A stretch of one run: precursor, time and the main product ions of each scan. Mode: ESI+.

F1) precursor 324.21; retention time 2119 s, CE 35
(212.1464 27)|(268.1651 1000)

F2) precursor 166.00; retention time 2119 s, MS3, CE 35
(119.9366 1000)|(147.8452 22)|(148.8940 125)

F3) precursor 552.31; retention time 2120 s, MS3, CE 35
(203.0637 46)|(274.2261 37)|(307.3648 22)|(314.2330 64)|(318.9579 32)|(320.7770 39)|(330.1367 37)|(332.3322 64)|(333.0546 33)|(346.2453 64)|(348.1525 38)|(350.2180 88)|(366.1854 74)|(392.3770 56)|(404.7729 57)|(431.6897 55)|(447.2731 29)|(448.9807 35)|(471.1126 80)|(480.4168 21)|(486.2976 124)|(516.3497 108)|(524.2991 285)|(534.2979 1000)

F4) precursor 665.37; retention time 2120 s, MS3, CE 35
(230.9570 138)|(246.8329 63)|(249.2099 35)|(254.0433 27)|(287.3094 219)|(389.2155 116)|(404.8964 72)|(419.3071 209)|(431.4291 85)|(437.1470 58)|(445.3513 44)|(458.9144 22)|(470.2576 22)|(498.6654 111)|(512.3457 83)|(548.2404 68)|(589.9881 121)|(619.5191 40)|(629.4191 160)|(647.4031 1000)

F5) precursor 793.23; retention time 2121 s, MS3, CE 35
(314.8363 61)|(358.2747 241)|(392.3939 95)|(443.3562 136)|(452.1756 83)|(504.2866 128)|(506.7462 110)|(535.6364 53)|(539.2397 75)|(594.1297 105)|(597.0112 106)|(606.5209 75)|(610.1778 334)|(626.8296 66)|(644.9367 62)|(677.3309 211)|(692.9689 207)|(702.2265 314)|(740.9146 69)|(747.3987 179)|(748.6718 99)|(752.4621 318)|(756.5435 383)|(758.8323 789)|(761.4449 470)|(767.9893 1000)|(768.8340 451)|(779.3625 175)

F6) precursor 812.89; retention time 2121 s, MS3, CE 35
(419.4950 135)|(422.8351 249)|(515.4568 139)|(535.5029 51)|(591.9704 151)|(637.8224 340)|(643.3509 175)|(676.9353 69)|(702.1677 29)|(763.6188 256)|(787.2068 445)|(790.6033 327)|(801.5875 1000)

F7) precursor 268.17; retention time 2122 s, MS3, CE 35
(212.0310 1000)|(252.1556 61)

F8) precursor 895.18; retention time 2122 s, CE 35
(697.4245 251)|(701.7756 54)|(710.6227 74)|(711.2617 41)|(727.8469 63)|(753.0925 93)|(756.4641 141)|(780.0354 39)|(781.8699 47)|(793.2321 1000)|(793.9694 179)|(795.6707 38)|(808.8065 83)|(809.5389 41)|(812.8409 607)|(814.1611 48)|(819.2899 60)|(820.4627 38)|(823.6060 39)|(850.5109 41)|(863.7047 118)|(866.3997 63)|(871.5518 472)|(872.9882 213)|(873.6148 158)|(876.1017 37)|(880.5115 79)|(881.1877 44)

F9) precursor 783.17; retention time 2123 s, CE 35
(594.4904 394)|(631.6227 319)|(671.7919 338)|(677.5453 556)|(705.2472 395)|(715.7318 328)|(718.2394 479)|(722.7872 335)|(727.8456 1000)|(733.9303 518)|(742.6264 339)|(750.8858 335)|(764.6489 353)|(768.3389 555)

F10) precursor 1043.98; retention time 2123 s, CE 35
(812.9535 83)|(864.7327 27)|(871.2983 98)|(873.3839 52)|(903.4912 52)|(945.3135 25)|(992.4626 35)|(1015.7443 1000)|(1028.3365 22)

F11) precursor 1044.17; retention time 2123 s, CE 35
(787.2941 30)|(812.9578 251)|(814.1451 21)|(855.3375 36)|(870.6111 54)|(873.1417 155)|(873.8694 30)|(900.4120 27)|(903.7721 153)|(945.8101 41)|(957.5312 23)|(961.7891 64)|(968.7560 102)|(992.3240 67)|(1011.1768 73)|(1015.7310 1000)|(1016.4281 179)|(1024.4364 27)|(1026.1809 30)

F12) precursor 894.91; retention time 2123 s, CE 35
(594.4656 65)|(691.6581 42)|(697.2718 231)|(704.4229 66)|(727.9191 87)|(753.0348 141)|(755.6081 37)|(756.5672 156)|(793.1893 1000)|(795.1593 49)|(797.1116 108)|(804.4719 49)|(809.3458 217)|(811.0026 182)|(812.8095 557)|(841.7346 40)|(846.1465 44)|(848.5833 108)|(859.3325 59)|(860.2189 34)|(864.3217 48)|(868.1842 36)|(869.8242 37)|(871.2639 385)|(873.0497 107)|(873.9650 67)|(879.4554 94)|(880.9962 158)

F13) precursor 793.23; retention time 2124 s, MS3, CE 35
(444.3802 104)|(458.4029 273)|(560.5771 33)|(571.4482 162)|(614.9605 143)|(626.7639 291)|(647.8653 153)|(664.8899 480)|(676.8433 163)|(697.7518 230)|(698.7486 47)|(702.7517 255)|(747.5090 228)|(752.6600 449)|(756.7130 1000)|(762.9909 343)|(764.5630 26)|(767.9723 206)|(769.4169 439)|(772.6615 79)

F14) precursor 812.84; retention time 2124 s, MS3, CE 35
(220.9737 362)|(490.5224 130)|(671.1475 1000)|(763.8737 206)

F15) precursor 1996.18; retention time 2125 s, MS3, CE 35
(1720.2485 39)|(1794.9651 1000)|(1852.2571 149)|(1863.8069 234)|(1881.9609 48)|(1888.4668 60)|(1903.8464 32)|(1909.0388 229)|(1923.3311 25)|(1933.6331 214)|(1939.9514 130)|(1946.0259 87)|(1948.7444 33)|(1954.3220 27)|(1957.0291 136)|(1962.4021 413)|(1963.5903 684)|(1965.4810 43)|(1966.3103 37)|(1974.8401 25)

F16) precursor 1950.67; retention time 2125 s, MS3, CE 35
(672.1852 221)|(1065.1355 21)|(1682.5342 39)|(1737.7886 31)|(1755.5186 43)|(1761.9153 22)|(1804.7261 33)|(1832.9263 134)|(1843.6501 24)|(1845.5469 41)|(1848.7712 46)|(1861.4055 29)|(1883.3589 113)|(1887.6797 170)|(1888.4487 1000)|(1889.3162 37)|(1898.7717 33)|(1913.6514 49)|(1926.3503 37)|(1932.8445 27)|(1934.9026 103)|(1936.1873 225)|(1937.6626 108)|(1939.0122 126)|(1942.7673 109)|(1943.8494 45)

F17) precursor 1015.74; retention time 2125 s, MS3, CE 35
(443.3362 329)|(444.0208 166)|(484.4013 81)|(644.4318 71)|(702.3885 489)|(703.6345 140)|(793.5054 151)|(819.0900 228)|(819.8939 113)|(835.6039 109)|(845.9773 426)|(868.5240 93)|(896.9761 136)|(905.3031 587)|(949.3079 445)|(956.7571 63)|(957.4567 193)|(958.1511 292)|(970.7234 44)|(983.7896 1000)

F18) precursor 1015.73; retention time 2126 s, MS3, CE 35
(589.4720 88)|(660.3530 97)|(677.6823 126)|(819.1056 226)|(823.7439 175)|(848.5692 252)|(854.6113 152)|(873.7603 140)|(951.5139 255)|(956.7300 297)|(961.3905 1000)|(962.4092 37)|(967.4784 103)|(979.5536 207)|(984.0876 509)

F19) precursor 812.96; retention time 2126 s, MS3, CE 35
(558.9792 205)|(627.7004 713)|(754.5526 827)|(770.7259 1000)

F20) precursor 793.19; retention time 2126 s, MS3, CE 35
(435.3583 1000)|(506.8250 916)|(552.9922 513)|(728.6438 894)|(747.1639 458)|(754.7370 204)|(784.5866 221)

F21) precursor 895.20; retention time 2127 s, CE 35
(697.4162 319)|(704.3038 109)|(709.1592 124)|(710.6854 151)|(728.5103 50)|(739.0313 55)|(756.6833 239)|(764.5228 54)|(789.1957 95)|(793.3112 824)|(794.0452 193)|(795.4241 75)|(807.6477 62)|(810.9528 276)|(811.9816 99)|(812.9792 1000)|(814.7490 96)|(828.1147 134)|(848.2403 81)|(855.7256 194)|(856.7647 270)|(870.1751 107)|(871.3174 617)|(872.2838 93)|(872.9815 55)|(875.4495 53)|(880.0209 111)|(886.1198 45)

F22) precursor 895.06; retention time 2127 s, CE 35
(521.6215 51)|(531.5403 33)|(697.5611 187)|(708.5425 80)|(732.6791 58)|(756.2692 88)|(766.4453 36)|(781.1014 49)|(793.2949 1000)|(801.6281 34)|(807.6649 59)|(809.0957 168)|(812.9991 808)|(822.3295 56)|(832.8139 36)|(834.9485 38)|(852.2476 41)|(855.7620 60)|(856.9031 40)|(858.5402 73)|(861.5718 53)|(866.7365 42)|(871.3175 406)|(873.1138 141)|(876.4424 35)|(881.2720 49)|(882.7752 50)|(885.7586 61)

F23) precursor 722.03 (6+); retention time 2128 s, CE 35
(618.5130 57)|(629.9053 32)|(700.6107 409)|(709.9743 32)|(761.0316 47)|(780.6107 1000)|(781.4299 52)|(796.7617 62)|(800.4332 396)|(801.3950 41)|(811.6292 34)|(816.6861 35)|(822.7504 81)|(826.2394 160)|(827.4107 59)|(840.5859 144)|(1852.9257 31)|(1917.7467 94)|(1924.6770 205)|(1946.0367 193)|(1950.0870 38)|(1954.2382 130)|(1956.1351 182)|(1966.4338 38)|(1976.6945 146)|(1980.2277 62)|(1982.4821 131)|(1991.6041 287)

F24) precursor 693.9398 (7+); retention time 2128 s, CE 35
(573.6915 115)|(658.0751 107)|(665.6459 125)|(682.6393 136)|(751.3849 183)|(757.0676 307)|(760.2440 202)|(779.7568 172)|(780.8594 152)|(822.5096 140)|(843.9258 172)|(844.5590 108)|(1837.4843 384)|(1847.7426 121)|(1880.6996 493)|(1892.4500 94)|(1898.7032 97)|(1900.6003 479)|(1948.7385 407)|(1952.2516 921)|(1957.0704 125)|(1961.9496 815)|(1963.9952 103)|(1972.0867 190)|(1973.8273 182)|(1989.2904 1000)|(1993.2023 330)|(1998.3909 162)

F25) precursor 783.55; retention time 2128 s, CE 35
(438.0338 85)|(574.3713 89)|(579.1196 103)|(591.2130 123)|(594.6200 156)|(634.8135 134)|(646.1357 64)|(662.2108 134)|(674.9066 202)|(677.6378 398)|(680.2000 86)|(694.2011 114)|(697.3807 91)|(704.1445 209)|(711.1696 102)|(715.7063 93)|(727.8720 1000)|(733.7247 223)|(741.6548 235)|(745.8209 60)|(750.7501 336)|(751.4853 75)|(752.4180 171)|(753.7723 91)|(760.7891 238)|(766.7447 102)|(769.9655 60)|(775.1865 76)

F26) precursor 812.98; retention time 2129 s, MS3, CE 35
(499.7144 96)|(520.2374 106)|(539.0505 62)|(578.5489 29)|(580.9512 287)|(586.0658 474)|(634.4147 302)|(635.1741 50)|(702.5771 234)|(722.3271 58)|(752.6336 874)|(774.0755 343)|(776.3757 247)|(779.9646 1000)|(787.2091 117)

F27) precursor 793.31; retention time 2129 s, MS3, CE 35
(368.5262 82)|(435.2177 226)|(539.2287 77)|(614.8167 50)|(650.2852 343)|(736.9099 1000)|(747.6012 477)|(756.5729 112)|(771.8113 134)

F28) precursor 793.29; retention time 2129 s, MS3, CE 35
(434.9497 136)|(580.7853 549)|(658.9019 367)|(680.1948 184)|(689.6041 76)|(693.6876 269)|(699.2775 262)|(739.2163 237)|(752.5265 497)|(753.6416 169)|(756.8868 1000)|(761.4375 521)|(764.1214 140)|(768.2112 746)

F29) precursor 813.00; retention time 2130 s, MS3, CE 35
(311.0777 115)|(425.2361 59)|(445.7244 215)|(521.6810 190)|(560.5020 131)|(676.7473 219)|(677.4285 973)|(680.0795 218)|(704.5910 270)|(767.8435 244)|(779.7769 1000)|(789.6157 870)

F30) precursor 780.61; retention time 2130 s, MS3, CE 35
(250.9775 58)|(369.1747 204)|(395.4921 157)|(683.4749 597)|(705.9245 154)|(712.0046 20)|(720.6704 881)|(722.4678 84)|(736.6800 177)|(739.9302 1000)|(742.1767 312)|(742.7884 48)|(754.8431 119)|(758.4118 356)|(760.5677 372)|(765.4397 178)|(770.3984 146)

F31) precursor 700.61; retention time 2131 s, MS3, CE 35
(184.5581 37)|(271.9268 40)|(300.3909 83)|(374.5637 91)|(667.1198 1000)|(682.3367 22)

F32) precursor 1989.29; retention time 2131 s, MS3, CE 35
(1812.4248 22)|(1884.7434 28)|(1900.2231 47)|(1904.1072 75)|(1911.0437 31)|(1918.4656 22)|(1920.5642 29)|(1921.5452 27)|(1923.0571 863)|(1930.9382 39)|(1937.0610 34)|(1938.2285 22)|(1942.4473 128)|(1954.6008 106)|(1965.8813 326)|(1967.7063 1000)|(1978.8943 62)|(1979.7661 250)|(1980.7227 32)|(1982.3533 53)|(1983.9841 487)

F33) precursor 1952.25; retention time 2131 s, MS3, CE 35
(541.6443 21)|(1733.0823 50)|(1733.8530 27)|(1815.8591 34)|(1822.0359 26)|(1834.0562 106)|(1840.4729 59)|(1847.7358 251)|(1853.5942 35)|(1854.8440 62)|(1858.2500 89)|(1881.4404 26)|(1884.0293 60)|(1885.1096 159)|(1886.4143 46)|(1897.0208 961)|(1906.1472 38)|(1909.9673 32)|(1916.1462 112)|(1917.9370 31)|(1918.8074 38)|(1921.7742 103)|(1926.1052 99)|(1926.9841 1000)|(1928.9907 98)|(1935.8149 84)|(1942.5696 179)|(1948.9202 537)

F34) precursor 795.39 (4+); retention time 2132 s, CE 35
(566.5452 53)|(580.3065 78)|(636.9504 83)|(727.6255 52)|(749.4089 52)|(759.7466 92)|(762.6583 66)|(767.0757 88)|(771.9913 107)|(772.6953 128)|(848.9015 115)|(872.4025 82)|(901.4282 73)|(905.5906 53)|(936.6468 78)|(945.0330 61)|(953.8816 173)|(978.0499 72)|(1010.3489 102)|(1933.6238 138)|(1942.4960 52)|(1950.0966 76)|(1967.7452 295)|(1983.3640 189)|(1992.5267 1000)|(1995.5121 113)|(1997.9886 156)|(1999.4523 128)

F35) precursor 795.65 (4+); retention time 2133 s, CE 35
(580.2665 263)|(636.9872 400)|(758.2798 288)|(763.8146 329)|(767.5855 420)|(772.5052 702)|(786.7095 424)|(810.9879 420)|(848.9346 311)|(905.2628 278)|(936.7751 734)|(945.9182 511)|(953.6790 1000)|(954.5249 241)|(971.1052 267)|(1010.6319 511)|(1354.0590 276)|(1828.6769 273)|(1869.0914 337)|(1905.0309 562)|(1928.1925 827)|(1951.2390 294)|(1964.4021 378)|(1969.5897 310)|(1978.9949 440)|(1979.8810 651)|(1998.2292 302)|(1999.5216 273)

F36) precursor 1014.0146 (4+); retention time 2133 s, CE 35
(812.7510 212)|(900.4292 242)|(970.9353 356)|(985.2002 809)|(1133.7549 92)|(1159.6926 104)|(1164.6655 423)|(1165.4608 96)|(1176.5227 838)|(1197.4779 372)|(1251.5664 175)|(1811.2198 161)|(1838.0289 104)|(1877.2094 423)|(1903.4169 145)|(1931.3947 95)|(1932.5961 126)|(1951.6698 342)|(1958.1302 136)|(1971.6541 971)|(1974.5476 184)|(1977.1746 1000)|(1979.2457 105)|(1981.3210 171)|(1986.1876 155)|(1987.2117 168)|(1992.4972 122)|(1995.8959 275)

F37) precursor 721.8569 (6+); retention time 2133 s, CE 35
(656.4638 30)|(686.4412 33)|(695.5997 40)|(700.6302 332)|(706.2865 37)|(707.1337 35)|(710.8820 51)|(780.7155 1000)|(784.6672 53)|(800.4920 489)|(820.3021 36)|(822.3107 66)|(825.7681 34)|(826.4173 120)|(827.7612 34)|(839.6967 29)|(840.6716 40)|(852.3500 35)|(874.1686 40)|(1916.4001 41)|(1926.2966 41)|(1938.0353 285)|(1950.5504 211)|(1956.4841 80)|(1964.1907 48)|(1967.1886 69)|(1986.8878 333)|(1998.8235 32)

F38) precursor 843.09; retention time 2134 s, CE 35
(370.0295 81)|(385.1841 49)|(412.4014 64)|(481.1913 167)|(498.9917 490)|(517.4263 58)|(550.3009 241)|(577.3558 118)|(607.5613 53)|(627.2308 155)|(640.5878 361)|(651.4520 497)|(664.4494 277)|(696.7798 366)|(722.8986 413)|(728.5041 402)|(730.0837 282)|(785.5190 265)|(800.5640 446)|(806.5803 1000)|(814.6586 189)|(818.4600 245)

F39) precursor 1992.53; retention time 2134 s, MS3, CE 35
(1825.9614 42)|(1829.2410 55)|(1837.9590 34)|(1854.2217 229)|(1855.5090 64)|(1869.5393 161)|(1879.1614 70)|(1889.4907 26)|(1890.3062 62)|(1891.1750 95)|(1912.5662 103)|(1917.8269 26)|(1920.2341 88)|(1924.1306 62)|(1928.3071 101)|(1936.7815 1000)|(1941.4275 39)|(1946.2229 45)|(1947.1772 161)|(1952.1147 25)|(1954.7224 144)|(1956.4702 287)|(1957.8347 90)|(1960.3269 871)|(1964.1499 46)|(1975.6094 431)|(1981.2732 110)|(1990.0625 197)

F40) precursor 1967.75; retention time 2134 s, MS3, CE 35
(683.9193 65)|(1804.4026 96)|(1806.0244 48)|(1812.4990 62)|(1847.6218 49)|(1855.3162 51)|(1857.9216 178)|(1859.5173 136)|(1868.4268 89)|(1887.8167 132)|(1892.8936 202)|(1893.7227 801)|(1908.2788 196)|(1927.2537 711)|(1931.6382 101)|(1934.1648 86)|(1939.9521 175)|(1941.4656 135)|(1942.5063 257)|(1945.3882 251)|(1946.5049 72)|(1948.2065 273)|(1949.3613 218)|(1953.1531 805)|(1954.7041 1000)|(1955.7959 68)|(1957.2229 915)|(1965.2554 505)

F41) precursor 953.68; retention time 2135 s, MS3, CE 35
(294.3597 365)|(343.8914 95)|(455.3497 387)|(472.6920 127)|(473.2971 135)|(764.4760 137)|(772.5980 1000)|(791.1628 167)|(888.1784 453)|(945.2168 661)

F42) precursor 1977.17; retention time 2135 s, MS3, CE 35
(669.5876 41)|(1622.4006 38)|(1736.4463 38)|(1776.4375 493)|(1816.1536 52)|(1827.8267 184)|(1830.1118 110)|(1853.5630 37)|(1867.8906 35)|(1879.1582 65)|(1883.4832 35)|(1886.3298 131)|(1896.7261 30)|(1899.9363 38)|(1911.6030 72)|(1925.7029 115)|(1937.4045 57)|(1939.9458 44)|(1940.7786 54)|(1944.9907 126)|(1945.9368 92)|(1948.8616 85)|(1952.5769 282)|(1954.2844 72)|(1960.6804 327)|(1961.6597 1000)|(1967.7854 68)|(1968.8525 286)

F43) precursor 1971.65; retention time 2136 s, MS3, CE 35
(1825.2000 25)|(1827.7478 26)|(1881.1746 33)|(1882.0562 68)|(1889.9512 71)|(1921.3911 27)|(1943.9617 69)|(1945.8413 1000)|(1948.2656 39)|(1953.2395 32)|(1961.8479 58)|(1966.4849 23)|(1968.1543 29)|(1968.9268 34)

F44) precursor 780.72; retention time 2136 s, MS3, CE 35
(369.2256 98)|(386.3365 160)|(613.8271 893)|(620.3499 187)|(621.7551 536)|(628.4615 840)|(636.7054 48)|(643.0747 369)|(649.3584 237)|(652.8982 102)|(658.2215 626)|(667.9852 68)|(674.8682 58)|(675.7911 1000)|(739.2199 291)|(743.3531 653)|(749.3151 110)|(756.3688 83)|(757.8158 251)|(765.6083 365)|(767.4548 149)

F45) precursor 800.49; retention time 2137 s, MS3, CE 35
(707.4983 154)|(780.9364 1000)

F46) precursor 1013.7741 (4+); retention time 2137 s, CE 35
(812.5393 89)|(813.1747 125)|(900.3909 136)|(942.5566 68)|(971.1604 179)|(985.3901 824)|(1048.8601 56)|(1095.3131 120)|(1152.9769 55)|(1165.0760 333)|(1176.7445 915)|(1197.4908 160)|(1229.7200 89)|(1251.6448 135)|(1252.4978 79)|(1355.7361 84)|(1806.4501 106)|(1877.2332 203)|(1885.5980 167)|(1903.6210 159)|(1904.9318 141)|(1919.1506 249)|(1922.8805 497)|(1925.3406 109)|(1944.5262 1000)|(1962.2933 128)|(1980.5753 61)|(1995.6887 93)

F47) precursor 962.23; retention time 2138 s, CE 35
(283.1745 573)|(328.2802 178)|(617.2101 226)|(645.6339 161)|(663.3960 321)|(672.5210 256)|(803.7316 404)|(815.5800 413)|(825.4629 373)|(845.0080 1000)|(854.5609 716)|(886.2297 609)|(895.4127 197)|(900.5507 366)|(937.3568 395)

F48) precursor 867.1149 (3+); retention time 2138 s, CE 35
(417.3010 86)|(788.1218 80)|(817.7012 210)|(850.2579 311)|(851.8182 227)|(908.0629 190)|(908.9172 101)|(927.9048 151)|(942.7978 87)|(976.1380 177)|(1017.8345 100)|(1072.8186 74)|(1092.4408 1000)|(1093.3171 79)|(1826.4338 113)|(1895.0365 148)|(1903.3231 147)|(1906.2047 558)|(1929.3925 141)|(1938.4506 138)|(1950.0780 210)|(1953.6301 669)|(1963.2073 87)|(1972.5331 354)|(1978.5941 544)|(1986.8383 286)|(1993.2091 892)|(1998.0984 885)

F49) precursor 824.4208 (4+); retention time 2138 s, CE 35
(741.8254 38)|(746.4327 68)|(747.1631 39)|(763.1057 84)|(774.7718 49)|(778.1964 80)|(784.5033 189)|(800.8713 83)|(876.9862 45)|(877.6207 50)|(879.1299 74)|(905.5908 38)|(908.5383 38)|(945.4959 78)|(1012.8024 78)|(1175.6133 57)|(1176.3164 65)|(1867.6478 42)|(1916.2864 281)|(1927.8138 37)|(1932.8351 179)|(1934.9576 115)|(1945.6295 61)|(1955.4259 56)|(1977.5958 46)|(1990.8503 332)|(1992.1495 93)|(1996.3186 1000)

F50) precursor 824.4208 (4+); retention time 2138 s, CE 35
(746.5742 64)|(762.5905 67)|(784.2523 235)|(791.7917 96)|(877.0057 100)|(894.5806 86)|(908.4361 86)|(945.4924 82)|(946.7364 67)|(964.7736 60)|(965.8832 102)|(1012.8113 231)|(1176.3800 97)|(1908.2473 79)|(1922.1967 190)|(1935.3944 93)|(1957.0217 74)|(1961.2618 123)|(1962.5701 147)|(1963.8326 319)|(1972.6759 180)|(1973.6008 312)|(1977.4211 1000)|(1978.6171 214)|(1979.9264 158)|(1987.6355 669)|(1996.0175 132)|(1998.8290 80)

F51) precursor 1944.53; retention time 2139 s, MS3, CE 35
(1819.0747 22)|(1830.9351 26)|(1838.4465 92)|(1842.7390 109)|(1845.6699 57)|(1849.0581 109)|(1858.3962 62)|(1859.3904 23)|(1886.0564 44)|(1894.9226 1000)|(1902.0066 106)|(1915.6726 74)|(1937.1936 29)|(1938.2092 93)|(1940.7427 111)

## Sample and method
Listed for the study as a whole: food metagenome, blank sample
Mass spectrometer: LTQ-FT (Thermo Fisher Scientific)
This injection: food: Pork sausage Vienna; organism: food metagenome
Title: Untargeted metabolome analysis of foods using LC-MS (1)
